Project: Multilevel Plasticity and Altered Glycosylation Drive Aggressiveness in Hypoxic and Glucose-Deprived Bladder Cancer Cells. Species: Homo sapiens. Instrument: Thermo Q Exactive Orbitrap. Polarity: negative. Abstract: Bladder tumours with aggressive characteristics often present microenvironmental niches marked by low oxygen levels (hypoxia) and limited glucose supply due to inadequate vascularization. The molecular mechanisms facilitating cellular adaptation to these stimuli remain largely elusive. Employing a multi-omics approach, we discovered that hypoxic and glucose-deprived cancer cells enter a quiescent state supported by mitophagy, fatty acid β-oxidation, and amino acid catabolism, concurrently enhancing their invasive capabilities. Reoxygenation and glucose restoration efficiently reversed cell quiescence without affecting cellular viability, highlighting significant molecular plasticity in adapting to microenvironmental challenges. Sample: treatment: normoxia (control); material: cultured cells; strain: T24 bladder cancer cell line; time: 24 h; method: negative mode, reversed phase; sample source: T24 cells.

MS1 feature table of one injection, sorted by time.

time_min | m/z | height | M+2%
10.29 | 348.9751 | 4.6e4 | -
10.32 | 112.9981 | 8.3e4 | -
10.32 | 134.9369 | 6.2e4 | -
10.32 | 112.9537 | 4.6e4 | -
10.34 | 366.9858 | 1.2e5 | -
10.34 | 590.3503 | 1.1e5 | -
10.34 | 134.8896 | 8.2e4 | -
10.36 | 628.3660 | 1.3e5 | -
10.36 | 307.9949 | 7.7e4 | -
10.36 | 182.9807 | 7.5e4 | -
10.36 | 242.2211 | 5.3e4 | -
10.38 | 774.5317 | 6.6e4 | -
10.41 | 225.0359 | 2.3e5 | -
10.41 | 172.0025 | 5.4e4 | -
10.41 | 182.9997 | 5.2e4 | -
10.41 | 255.0105 | 4.8e4 | -
10.45 | 174.0363 | 2.3e5 | -
10.45 | 299.1985 | 1.2e5 | -
10.45 | 364.2119 | 1.2e5 | -
10.45 | 134.8885 | 9.4e4 | -
10.45 | 463.2307 | 8.8e4 | -
10.45 | 127.0254 | 8.7e4 | -
10.45 | 134.8897 | 8.6e4 | -
10.45 | 284.2686 | 5.0e4 | -
10.45 | 501.9463 | 4.6e4 | -
10.47 | 134.8519 | 8.5e4 | -
10.47 | 112.9526 | 6.5e4 | -
10.50 | 257.9978 | 3.3e5 | -
10.50 | 499.9492 | 4.4e4 | -
10.52 | 139.0063 | 5.1e5 | -
10.52 | 241.2179 | 4.0e5 | -
10.52 | 362.1946 | 6.5e4 | -
10.56 | 285.2445 | 1.2e5 | -
10.56 | 136.9961 | 9.5e4 | -
10.56 | 347.0134 | 5.4e4 | -
10.56 | 268.0060 | 4.8e4 | -
10.61 | 299.2601 | 9.0e4 | -
10.63 | 401.2923 | 1.7e5 | -
10.65 | 516.4035 | 3.7e5 | -
10.65 | 112.9899 | 5.6e4 | -
10.67 | 551.3312 | 4.9e5 | -
10.67 | 553.3277 | 1.8e5 | -
10.67 | 443.2779 | 6.4e4 | -
10.67 | 262.0101 | 6.3e4 | -
10.72 | 734.5376 | 2.7e5 | 38
10.72 | 744.5665 | 9.2e4 | -
10.72 | 133.0514 | 7.0e4 | -
10.72 | 147.9622 | 6.3e4 | -
10.72 | 146.9714 | 5.9e4 | -
10.72 | 305.2497 | 5.4e4 | -
10.74 | 142.9233 | 3.9e5 | -
10.74 | 242.1768 | 3.2e5 | -
10.74 | 137.9859 | 2.2e5 | -
10.74 | 146.9595 | 6.4e4 | -
10.74 | 146.9605 | 5.2e4 | -
10.74 | 178.9770 | 4.9e4 | -
10.74 | 506.2919 | 4.6e4 | -
10.76 | 135.9703 | 7.2e5 | -
10.76 | 126.9282 | 3.6e5 | -
10.76 | 134.9028 | 8.5e4 | -
10.79 | 176.8169 | 6.2e4 | -
10.79 | 112.9815 | 4.8e4 | -
10.81 | 265.1841 | 2.7e5 | -
10.81 | 164.9000 | 6.5e4 | -
10.81 | 159.9783 | 5.3e4 | -
10.83 | 577.3468 | 4.6e5 | -
10.83 | 352.1225 | 1.2e5 | -
10.83 | 964.7166 | 1.2e5 | -
10.83 | 264.6888 | 6.5e4 | -
10.85 | 227.9741 | 3.5e5 | -
10.85 | 95.9505 | 2.0e5 | -
10.85 | 146.0039 | 1.2e5 | -
10.85 | 112.9804 | 1.1e5 | -
10.85 | 221.8754 | 6.1e4 | -
10.85 | 178.8433 | 5.6e4 | -
10.87 | 449.1452 | 3.8e5 | -
10.87 | 134.8959 | 3.1e5 | -
10.87 | 84.9896 | 2.1e5 | -
10.87 | 334.1528 | 1.8e5 | -
10.87 | 569.2612 | 1.4e5 | -
10.87 | 389.1876 | 1.2e5 | -
10.89 | 79.9556 | 4.0e5 | -
10.89 | 265.1052 | 3.7e5 | -
10.89 | 242.1772 | 2.9e5 | -
10.89 | 371.0923 | 2.2e5 | -
10.89 | 366.1006 | 2.2e5 | -
10.89 | 112.9880 | 1.8e5 | -
10.89 | 79.9542 | 1.3e5 | -
10.89 | 373.0891 | 9.7e4 | -
10.89 | 146.0160 | 9.5e4 | -
10.89 | 241.8206 | 7.0e4 | -
10.89 | 323.1069 | 6.9e4 | -
10.89 | 161.8844 | 5.8e4 | -
10.91 | 243.8997 | 5.7e5 | -
10.91 | 245.8954 | 1.9e5 | -
10.91 | 246.9882 | 1.4e5 | -
10.91 | 178.8150 | 1.3e5 | -
10.91 | 125.8994 | 1.1e5 | -
10.91 | 112.9789 | 1.1e5 | -
10.91 | 146.0019 | 8.3e4 | -
10.91 | 133.0147 | 7.1e4 | -
10.91 | 170.9964 | 6.2e4 | -
10.91 | 224.8037 | 6.0e4 | -
10.94 | 265.0304 | 4.1e5 | -
10.94 | 112.9912 | 1.3e5 | -
10.94 | 180.0160 | 4.4e4 | -
10.96 | 134.9020 | 7.3e4 | -
10.96 | 141.9320 | 4.6e4 | -
10.98 | 331.2652 | 1.1e5 | -
10.98 | 146.9742 | 6.2e4 | -
10.98 | 307.9948 | 5.2e4 | -
10.98 | 225.0079 | 4.5e4 | -
11.00 | 132.0308 | 1.4e5 | -
11.00 | 98.6152 | 1.1e5 | -
11.00 | 443.2777 | 6.5e4 | -
11.00 | 98.6133 | 6.4e4 | -
11.00 | 152.0018 | 5.9e4 | -
11.00 | 98.7266 | 5.2e4 | -
11.02 | 162.9132 | 3.2e5 | -
11.02 | 301.2393 | 2.4e5 | -
11.02 | 156.0045 | 2.1e5 | -
11.02 | 196.8529 | 1.5e5 | -
11.02 | 340.2116 | 1.4e5 | -
11.02 | 134.8884 | 1.1e5 | -
11.02 | 230.1402 | 1.1e5 | -
11.02 | 163.9115 | 9.9e4 | -
11.02 | 124.9831 | 9.6e4 | -
11.02 | 146.9586 | 9.1e4 | -
11.02 | 155.0206 | 8.2e4 | -
11.02 | 110.9748 | 8.1e4 | -
11.02 | 197.0123 | 7.2e4 | -
11.02 | 199.0137 | 5.8e4 | -
11.02 | 203.8185 | 5.3e4 | -
11.02 | 150.0415 | 4.8e4 | -
11.05 | 112.9888 | 1.2e5 | -
11.05 | 146.9708 | 8.5e4 | -
11.05 | 133.0149 | 7.3e4 | -
11.05 | 185.0578 | 5.7e4 | -
11.07 | 220.9626 | 2.3e5 | -
11.07 | 112.9922 | 1.1e5 | -
11.07 | 145.0262 | 8.6e4 | -
11.07 | 128.9959 | 7.4e4 | -
11.07 | 149.0100 | 7.1e4 | -
11.07 | 280.9838 | 4.6e4 | -
11.09 | 125.8991 | 1.0e5 | -
11.09 | 145.9625 | 7.2e4 | -
11.09 | 574.9587 | 4.9e4 | -
11.11 | 158.8705 | 4.9e4 | -
11.11 | 468.9741 | 4.8e4 | -
11.15 | 174.0418 | 9.0e4 | -
11.15 | 279.1644 | 5.5e4 | -
11.15 | 122.0352 | 5.1e4 | -
11.15 | 293.1410 | 4.7e4 | -
11.18 | 317.2261 | 7.2e5 | 27
11.18 | 172.0392 | 6.4e5 | -
11.18 | 563.5063 | 6.0e5 | -
11.18 | 562.3614 | 5.6e5 | -
11.18 | 327.2551 | 5.0e5 | -
11.18 | 162.9394 | 3.5e5 | -
11.18 | 299.2600 | 3.3e5 | -
11.18 | 129.9905 | 2.6e5 | -
11.18 | 129.0185 | 2.5e5 | -
11.18 | 235.9886 | 2.3e5 | -
11.18 | 174.0362 | 2.3e5 | -
11.18 | 151.0256 | 2.1e5 | -
11.18 | 159.0419 | 2.0e5 | -
11.18 | 362.2561 | 2.0e5 | -
11.18 | 122.9749 | 1.9e5 | -
11.18 | 194.9968 | 1.9e5 | -
11.18 | 499.3656 | 1.9e5 | -
11.18 | 535.3425 | 1.9e5 | -
11.18 | 148.9695 | 1.7e5 | -
11.18 | 194.8556 | 1.7e5 | -
11.18 | 138.8893 | 1.3e5 | -
11.18 | 465.2457 | 1.2e5 | -
11.18 | 147.9622 | 1.1e5 | -
11.18 | 253.0760 | 9.1e4 | -
11.18 | 598.5187 | 8.5e4 | -
11.18 | 262.0101 | 7.7e4 | -
11.18 | 164.9858 | 7.5e4 | -
11.18 | 362.1945 | 7.1e4 | -
11.18 | 161.0576 | 7.0e4 | -
11.18 | 180.9810 | 6.3e4 | -
11.18 | 162.9025 | 5.9e4 | -
11.18 | 112.0143 | 5.4e4 | -
11.18 | 209.9691 | 5.4e4 | -
11.18 | 159.9783 | 5.0e4 | -
11.18 | 220.0246 | 4.9e4 | -
11.18 | 143.0707 | 4.7e4 | -
11.18 | 171.0663 | 4.6e4 | -
11.18 | 163.9173 | 4.6e4 | -
11.20 | 209.0127 | 3.8e5 | -
11.20 | 115.0028 | 3.4e5 | -
11.20 | 169.9283 | 2.9e5 | -
11.20 | 366.2271 | 1.5e5 | -
11.20 | 377.2378 | 1.2e5 | -
11.20 | 248.0158 | 6.7e4 | -
11.20 | 141.9181 | 6.3e4 | -
11.20 | 198.8506 | 6.0e4 | -
11.20 | 195.0333 | 5.5e4 | -
11.20 | 335.2370 | 4.5e4 | -
11.22 | 84.9501 | 3.8e5 | -
11.22 | 146.9549 | 8.8e4 | -
11.22 | 167.0015 | 6.2e4 | -
11.22 | 132.9957 | 4.6e4 | -
11.22 | 93.0196 | 4.5e4 | -
11.24 | 112.9982 | 2.8e5 | -
11.26 | 277.1852 | 1.2e5 | -
11.29 | 128.9957 | 7.4e4 | -
11.31 | 393.2791 | 3.4e5 | -
11.31 | 403.3080 | 2.4e5 | -
11.31 | 141.9315 | 5.2e4 | -
11.35 | 162.9819 | 2.6e5 | -
11.35 | 112.9776 | 1.2e5 | -
11.35 | 113.0169 | 7.0e4 | -
11.35 | 793.5371 | 5.3e4 | -
11.35 | 182.9968 | 4.7e4 | -
11.37 | 321.1751 | 3.4e5 | -
11.37 | 244.9858 | 1.0e5 | -
11.37 | 178.9769 | 7.1e4 | -
11.37 | 248.9509 | 6.7e4 | -
11.37 | 200.0326 | 5.8e4 | -
11.37 | 101.0234 | 5.1e4 | -
11.37 | 313.0982 | 4.8e4 | -
11.39 | 307.2653 | 2.0e5 | -
11.39 | 147.0307 | 1.2e5 | -
11.39 | 146.9713 | 9.1e4 | -
11.39 | 194.9886 | 7.4e4 | -
11.39 | 275.1697 | 5.8e4 | -
11.39 | 152.9858 | 5.2e4 | -
11.39 | 179.9582 | 5.2e4 | -
11.39 | 175.9809 | 5.0e4 | -
11.39 | 128.0093 | 4.9e4 | -
11.39 | 195.0696 | 4.7e4 | -
11.39 | 209.0329 | 4.5e4 | -
11.42 | 269.2494 | 2.5e5 | -
11.46 | 120.0194 | 5.1e4 | -
11.46 | 247.9892 | 4.4e4 | -
11.48 | 248.9843 | 8.5e4 | -
11.48 | 293.1802 | 5.8e4 | -
11.50 | 226.9976 | 5.2e5 | -
11.50 | 795.5539 | 1.9e5 | -
11.50 | 165.9055 | 1.4e5 | -
11.50 | 78.9177 | 8.0e4 | -
11.50 | 125.9326 | 7.3e4 | -
11.50 | 820.5642 | 7.3e4 | -
11.50 | 765.5061 | 6.2e4 | -
11.50 | 762.5420 | 4.7e4 | -
11.50 | 199.0374 | 4.5e4 | -
11.53 | 821.5695 | 5.0e5 | -
11.53 | 163.9078 | 2.3e5 | -
11.53 | 146.0049 | 2.3e5 | -
11.53 | 847.5852 | 1.5e5 | -
11.53 | 125.8994 | 1.3e5 | -
11.53 | 107.9552 | 9.8e4 | -
11.53 | 118.0184 | 9.6e4 | -
11.53 | 137.9660 | 8.4e4 | -
11.53 | 807.5531 | 6.8e4 | -
11.53 | 178.8149 | 4.8e4 | -
11.55 | 279.1643 | 5.8e5 | -
11.55 | 1034.6802 | 3.7e5 | -
11.55 | 248.9633 | 1.4e5 | -
11.55 | 235.0650 | 5.7e4 | -
11.57 | 184.0374 | 1.6e5 | -
11.57 | 107.0354 | 1.2e5 | -
11.57 | 160.0147 | 1.1e5 | -
11.57 | 151.0506 | 9.1e4 | -
11.57 | 114.9890 | 7.6e4 | -
11.57 | 125.9229 | 7.5e4 | -
11.57 | 146.0232 | 7.3e4 | -
11.57 | 146.9755 | 6.5e4 | -
11.57 | 233.1552 | 5.4e4 | -
11.57 | 73.9694 | 4.5e4 | -
11.59 | 107.0241 | 6.2e5 | -
11.59 | 123.0192 | 3.4e5 | -
11.59 | 161.0100 | 2.0e5 | -
11.59 | 124.9542 | 1.9e5 | -
11.59 | 118.9917 | 1.9e5 | -
11.59 | 98.9481 | 1.7e5 | -
11.59 | 118.0099 | 1.2e5 | -
11.59 | 177.0163 | 1.1e5 | -
11.59 | 97.9303 | 9.3e4 | -
11.59 | 112.9916 | 9.2e4 | -
11.59 | 371.8772 | 9.0e4 | -
11.59 | 255.8370 | 8.3e4 | -
11.59 | 150.9978 | 8.3e4 | -
11.59 | 102.9225 | 8.2e4 | -
11.59 | 180.0160 | 8.0e4 | -
11.59 | 188.9354 | 7.8e4 | -
11.59 | 125.9351 | 7.5e4 | -
11.59 | 195.9218 | 6.9e4 | -
11.59 | 217.8492 | 6.4e4 | -
11.59 | 117.9997 | 6.4e4 | -
11.59 | 94.0117 | 6.3e4 | -
11.59 | 208.0377 | 5.5e4 | -
11.59 | 119.9753 | 5.4e4 | -
11.59 | 226.8252 | 5.1e4 | -
11.59 | 221.0125 | 4.8e4 | -
11.59 | 228.0009 | 4.7e4 | -
11.59 | 267.0915 | 4.6e4 | -
11.61 | 121.0035 | 5.9e5 | -
11.61 | 105.9192 | 5.0e5 | -
11.61 | 160.0022 | 3.7e5 | -
11.61 | 200.0213 | 2.9e5 | -
11.61 | 132.0196 | 2.7e5 | -
11.61 | 176.0210 | 2.6e5 | -
11.61 | 103.9200 | 2.3e5 | -
11.61 | 160.0259 | 2.0e5 | -
11.61 | 346.8727 | 2.0e5 | -
11.61 | 218.9062 | 2.0e5 | -
11.61 | 118.0108 | 1.6e5 | -
11.61 | 131.9896 | 1.6e5 | -
11.61 | 136.0009 | 1.6e5 | -
11.61 | 348.8705 | 1.6e5 | -
11.61 | 206.9887 | 1.4e5 | -
11.61 | 276.9947 | 1.2e5 | -
11.61 | 110.9333 | 1.2e5 | -
11.61 | 136.9848 | 1.1e5 | -
11.61 | 141.9325 | 1.1e5 | -
11.61 | 188.0211 | 9.9e4 | -
11.61 | 158.9868 | 9.6e4 | -
11.61 | 186.9142 | 9.5e4 | -
11.61 | 163.0255 | 8.2e4 | -
11.61 | 823.5754 | 7.9e4 | -
11.61 | 168.0200 | 7.4e4 | -
11.61 | 176.0098 | 7.2e4 | -
11.61 | 188.0324 | 6.7e4 | -
11.61 | 251.0091 | 6.4e4 | -
11.61 | 156.0309 | 6.2e4 | -
11.61 | 196.0263 | 5.8e4 | -
11.61 | 819.5537 | 5.8e4 | -
11.61 | 118.0285 | 5.7e4 | -
11.61 | 184.0151 | 5.7e4 | -
11.61 | 294.9831 | 5.5e4 | -
11.61 | 211.0264 | 5.5e4 | -
11.61 | 216.0164 | 5.4e4 | -
11.61 | 137.9827 | 5.4e4 | -
11.61 | 179.0360 | 5.3e4 | -
11.61 | 239.8226 | 5.1e4 | -
11.61 | 131.9149 | 5.0e4 | -
11.61 | 148.9985 | 5.0e4 | -
11.63 | 236.9797 | 5.8e5 | -
11.63 | 136.9985 | 5.0e5 | -
11.63 | 145.0150 | 4.9e5 | -
11.63 | 149.9761 | 4.5e5 | -
11.63 | 133.9989 | 4.2e5 | -
11.63 | 119.0120 | 3.7e5 | -
11.63 | 141.0200 | 2.6e5 | -
11.63 | 223.9849 | 2.4e5 | -
11.63 | 269.2495 | 2.4e5 | -
11.63 | 211.9880 | 2.2e5 | -
11.63 | 369.8792 | 2.0e5 | -
11.63 | 191.8921 | 1.6e5 | -
11.63 | 85.0032 | 1.5e5 | -
11.63 | 197.9212 | 1.5e5 | -
11.63 | 186.9819 | 1.4e5 | -
11.63 | 141.0021 | 1.3e5 | -
11.63 | 291.9278 | 1.3e5 | -
11.63 | 235.9956 | 1.2e5 | -
11.63 | 249.9708 | 1.2e5 | -
11.63 | 194.0105 | 1.2e5 | -
11.63 | 114.9253 | 1.1e5 | -
11.63 | 183.0307 | 1.1e5 | -
11.63 | 252.9746 | 1.0e5 | -
11.63 | 152.0094 | 1.0e5 | -
11.63 | 119.0009 | 9.7e4 | -
11.63 | 135.0192 | 8.2e4 | -
11.63 | 161.0210 | 8.2e4 | -
11.63 | 156.9885 | 7.8e4 | -
11.63 | 791.5220 | 7.6e4 | -
11.63 | 101.9822 | 6.8e4 | -
11.63 | 171.9001 | 6.7e4 | -
11.63 | 155.0357 | 6.7e4 | -
11.63 | 202.0370 | 6.3e4 | -
11.63 | 155.9236 | 6.3e4 | -
11.63 | 171.0307 | 4.8e4 | -
11.63 | 262.8293 | 4.7e4 | -
11.63 | 222.0060 | 4.7e4 | -
11.63 | 97.9329 | 4.6e4 | -
11.63 | 168.0309 | 4.4e4 | -
11.66 | 90.0087 | 6.7e5 | -
11.66 | 227.0829 | 6.6e5 | -
11.66 | 123.9336 | 5.9e5 | -
11.66 | 112.9982 | 4.7e5 | -
11.66 | 146.0040 | 3.7e5 | -
11.66 | 146.0162 | 3.5e5 | -
11.66 | 100.9249 | 3.3e5 | -
11.66 | 174.9820 | 2.9e5 | -
11.66 | 170.0103 | 2.2e5 | -
11.66 | 258.9816 | 2.0e5 | -
11.66 | 159.0307 | 1.9e5 | -
11.66 | 186.0167 | 1.9e5 | -
11.66 | 426.9692 | 1.8e5 | -
11.66 | 107.9194 | 1.3e5 | -
11.66 | 133.0151 | 1.3e5 | -
11.66 | 116.0246 | 1.3e5 | -
11.66 | 202.9773 | 1.2e5 | -
11.66 | 197.0328 | 1.2e5 | -
11.66 | 213.9639 | 1.2e5 | -
11.66 | 145.9646 | 1.1e5 | -
